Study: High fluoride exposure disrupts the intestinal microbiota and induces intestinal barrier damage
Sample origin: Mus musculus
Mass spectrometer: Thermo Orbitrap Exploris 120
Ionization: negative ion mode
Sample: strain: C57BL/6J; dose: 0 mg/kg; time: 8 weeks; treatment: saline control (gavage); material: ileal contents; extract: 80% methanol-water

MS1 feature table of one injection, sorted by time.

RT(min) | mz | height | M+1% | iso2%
1.11 | 250.039 | 1.4e6 | 16 | -
1.11 | 349.045 | 9.9e5 | 15 | -
1.11 | 358.161 | 8.1e5 | - | -
1.11 | 263.023 | 7.8e5 | - | -
1.11 | 319.066 | 6.1e5 | - | -
1.11 | 567.186 | 5.8e5 | 33 | -
1.11 | 314.074 | 5.5e5 | - | -
1.12 | 346.125 | 1.2e6 | - | -
1.12 | 252.054 | 8.6e5 | - | -
1.12 | 482.097 | 6.0e5 | - | -
1.12 | 491.193 | 2.2e6 | 24 | -
1.12 | 114.933 | 7.9e5 | - | -
1.12 | 351.077 | 7.0e5 | - | -
1.12 | 316.151 | 6.9e5 | - | -
1.12 | 540.179 | 5.2e5 | - | -
1.13 | 361.106 | 3.7e6 | 16 | 12
1.13 | 265.988 | 1.9e6 | 8 | 33
1.13 | 576.282 | 1.4e6 | 32 | -
1.13 | 412.060 | 1.1e6 | 27 | -
1.13 | 274.022 | 5.3e5 | - | -
1.13 | 263.077 | 5.1e5 | - | -
1.13 | 261.181 | 5.0e5 | - | -
1.13 | 205.071 | 2.2e6 | - | -
1.13 | 215.103 | 6.7e5 | - | -
1.13 | 360.098 | 6.2e5 | - | -
1.14 | 235.072 | 1.4e6 | 15 | -
1.14 | 406.104 | 1.2e6 | - | -
1.14 | 174.077 | 7.9e5 | - | -
1.14 | 255.960 | 6.3e5 | - | -
1.15 | 125.035 | 2.2e6 | 6 | -
1.15 | 411.085 | 7.1e5 | 23 | -
1.15 | 284.025 | 5.9e5 | - | -
1.15 | 303.050 | 3.5e6 | 9 | 30
1.15 | 325.107 | 1.8e6 | - | -
1.15 | 181.000 | 1.2e6 | - | -
1.15 | 201.124 | 9.0e5 | - | -
1.15 | 313.078 | 6.3e5 | - | -
1.15 | 275.070 | 5.7e5 | - | -
1.16 | 330.068 | 9.0e5 | - | -
1.16 | 147.066 | 7.7e5 | - | -
1.16 | 281.974 | 6.0e5 | - | -
1.16 | 247.075 | 5.3e5 | - | -
1.16 | 365.040 | 9.4e5 | - | -
1.16 | 260.125 | 1.1e6 | 12 | -
1.16 | 306.057 | 5.6e5 | 16 | -
1.17 | 279.995 | 2.9e6 | 10 | -
1.17 | 274.140 | 1.4e6 | 14 | -
1.17 | 302.135 | 5.3e5 | - | -
1.21 | 75.009 | 1.4e6 | - | -
1.21 | 181.036 | 1.2e6 | 7 | -
1.21 | 355.044 | 8.8e5 | - | -
1.21 | 371.022 | 7.4e5 | - | -
1.21 | 219.077 | 1.7e6 | 13 | -
1.23 | 238.021 | 5.1e5 | - | -
1.24 | 283.068 | 9.8e5 | 12 | -
1.24 | 75.009 | 1.4e6 | 3 | -
1.25 | 87.009 | 1.5e6 | - | -
1.29 | 75.009 | 1.4e6 | - | -
1.31 | 196.885 | 5.6e5 | - | -
1.32 | 340.151 | 9.4e5 | 15 | -
1.32 | 237.087 | 9.5e5 | 13 | -
1.35 | 75.009 | 1.4e6 | - | -
1.36 | 257.077 | 2.6e6 | 11 | -
1.40 | 296.099 | 2.7e6 | 12 | -
1.40 | 111.020 | 8.2e5 | - | -
1.41 | 245.096 | 5.0e5 | - | -
1.42 | 75.009 | 1.3e6 | - | -
1.44 | 111.020 | 8.2e5 | - | -
1.47 | 281.089 | 3.3e6 | 12 | -
1.48 | 75.009 | 1.3e6 | - | -
1.50 | 207.931 | 5.2e5 | - | -
1.50 | 235.926 | 1.4e6 | - | -
1.50 | 75.009 | 1.3e6 | - | -
1.53 | 111.020 | 7.1e5 | - | -
1.53 | 215.140 | 5.4e5 | 12 | -
1.53 | 75.009 | 1.4e6 | - | -
1.53 | 343.081 | 4.8e5 | 14 | -
1.54 | 345.038 | 4.9e5 | 15 | -
1.55 | 87.009 | 1.5e6 | - | -
1.59 | 111.020 | 7.2e5 | - | -
1.60 | 403.920 | 2.8e6 | 14 | -
1.61 | 377.010 | 7.6e5 | - | -
1.61 | 339.049 | 1.7e6 | - | -
1.61 | 386.004 | 1.1e6 | - | -
1.61 | 331.114 | 8.3e5 | 19 | -
1.61 | 477.172 | 5.6e5 | 26 | -
1.62 | 401.924 | 2.9e6 | 14 | -
1.62 | 519.149 | 9.6e5 | - | -
1.62 | 341.007 | 9.2e5 | - | -
1.62 | 375.052 | 8.7e5 | 13 | -
1.62 | 405.917 | 8.4e5 | - | -
1.62 | 75.009 | 1.4e6 | - | -
1.62 | 387.012 | 1.2e6 | - | -
1.62 | 317.098 | 5.5e5 | - | -
1.62 | 189.096 | 4.9e5 | - | -
1.63 | 91.004 | 4.5e6 | - | -
1.63 | 235.082 | 2.1e6 | - | -
1.63 | 202.072 | 2.0e6 | - | -
1.63 | 162.839 | 1.8e6 | 3 | 37
1.63 | 329.098 | 5.4e5 | 16 | -
1.63 | 89.024 | 3.9e6 | - | -
1.63 | 430.182 | 1.7e6 | 18 | -
1.63 | 519.176 | 1.2e6 | - | -
1.63 | 222.040 | 8.4e5 | 17 | -
1.64 | 453.285 | 5.7e5 | - | -
1.65 | 287.071 | 6.2e5 | - | -
1.65 | 267.073 | 1.0e6 | - | -
1.66 | 160.842 | 1.9e6 | - | -
1.66 | 197.808 | 2.1e6 | - | -
1.66 | 199.805 | 9.8e5 | - | -
1.66 | 365.947 | 9.3e5 | - | -
1.67 | 195.811 | 1.7e6 | - | -
1.67 | 112.985 | 6.4e5 | - | -
1.67 | 367.944 | 5.9e5 | 20 | 21
1.69 | 190.928 | 3.3e6 | - | -
1.70 | 198.936 | 6.9e5 | - | -
1.70 | 87.009 | 1.5e6 | - | -
1.71 | 187.861 | 2.7e6 | 3 | 64
1.71 | 214.880 | 6.1e5 | 7 | 34
1.71 | 146.938 | 1.4e6 | - | -
1.71 | 75.009 | 1.4e6 | - | -
1.73 | 87.009 | 1.5e6 | - | -
1.74 | 89.024 | 3.9e6 | - | -
1.75 | 280.060 | 6.8e5 | 17 | -
1.75 | 117.019 | 6.6e5 | - | -
1.75 | 285.969 | 6.5e5 | - | -
1.76 | 480.028 | 5.2e5 | - | -
1.76 | 548.256 | 6.2e5 | 29 | -
1.76 | 477.172 | 5.2e5 | - | -
1.77 | 421.042 | 1.3e6 | 24 | 6
1.77 | 232.059 | 7.3e5 | - | -
1.77 | 437.082 | 7.0e5 | - | -
1.77 | 329.150 | 5.0e5 | - | -
1.77 | 311.005 | 7.1e5 | 22 | -
1.77 | 712.219 | 3.1e6 | 45 | 13
1.77 | 299.973 | 3.0e6 | 13 | 32
1.77 | 593.146 | 2.2e6 | - | -
1.77 | 548.148 | 2.0e6 | 32 | 11
1.77 | 813.151 | 5.4e5 | 51 | -
1.77 | 351.004 | 5.0e5 | - | -
1.78 | 419.046 | 4.1e6 | 21 | -
1.78 | 427.079 | 8.6e5 | 19 | -
1.78 | 583.117 | 6.5e5 | 38 | 31
1.78 | 180.066 | 6.2e5 | - | -
1.78 | 229.119 | 1.2e6 | - | -
1.78 | 235.072 | 1.1e6 | 15 | -
1.79 | 75.009 | 1.4e6 | - | -
1.79 | 333.112 | 1.1e6 | - | -
1.79 | 217.119 | 2.0e6 | 9 | -
1.79 | 253.028 | 8.2e5 | - | -
1.79 | 594.149 | 7.8e5 | - | -
1.81 | 289.944 | 3.3e6 | 11 | 63
1.81 | 88.988 | 1.4e6 | - | -
1.81 | 288.156 | 1.1e6 | 15 | -
1.82 | 474.072 | 1.1e6 | - | -
1.82 | 318.009 | 6.2e5 | - | -
1.83 | 89.024 | 3.9e6 | - | -
1.84 | 115.040 | 7.4e5 | 9 | -
1.84 | 428.067 | 5.4e5 | - | -
1.85 | 244.082 | 5.1e5 | 11 | -
1.86 | 271.075 | 3.3e6 | 13 | 6
1.87 | 75.009 | 1.4e6 | - | -
2.00 | 164.836 | 5.3e5 | - | -
2.02 | 75.009 | 1.3e6 | - | -
2.03 | 160.842 | 1.7e6 | - | -
2.13 | 75.009 | 1.4e6 | - | -
2.14 | 287.033 | 1.0e6 | 12 | -
2.16 | 89.024 | 3.4e6 | - | -
2.19 | 88.988 | 9.9e5 | 3 | -
2.21 | 343.975 | 5.4e5 | - | -
2.22 | 75.009 | 1.4e6 | - | -
2.23 | 88.988 | 9.8e5 | - | -
2.23 | 91.004 | 4.0e6 | - | -
2.24 | 259.129 | 4.9e5 | 14 | -
2.24 | 146.938 | 1.5e6 | - | -
2.26 | 75.009 | 1.3e6 | - | -
2.26 | 189.858 | 2.2e6 | - | -
2.28 | 89.024 | 3.3e6 | - | -
2.28 | 146.938 | 1.6e6 | 3 | -
2.30 | 198.936 | 7.6e5 | - | -
2.31 | 146.938 | 1.6e6 | - | -
2.33 | 89.024 | 3.2e6 | - | -
2.33 | 180.899 | 4.9e5 | - | -
2.34 | 88.988 | 1.1e6 | 3 | -
2.34 | 336.858 | 5.8e5 | - | -
2.35 | 190.928 | 3.4e6 | - | -
2.35 | 214.880 | 1.0e6 | - | -
2.36 | 146.938 | 1.5e6 | - | -
2.38 | 75.009 | 1.3e6 | - | -
2.38 | 246.098 | 1.5e6 | 11 | -
2.39 | 207.931 | 5.4e5 | - | -
2.39 | 88.988 | 1.0e6 | - | -
2.41 | 382.099 | 2.0e6 | - | -
2.43 | 187.861 | 3.3e6 | - | -
2.43 | 88.988 | 1.2e6 | - | -
2.44 | 89.024 | 3.1e6 | - | -
2.44 | 146.938 | 1.5e6 | - | -
2.45 | 146.938 | 1.4e6 | - | -
2.46 | 91.004 | 3.9e6 | - | -
2.48 | 232.119 | 1.6e6 | - | -
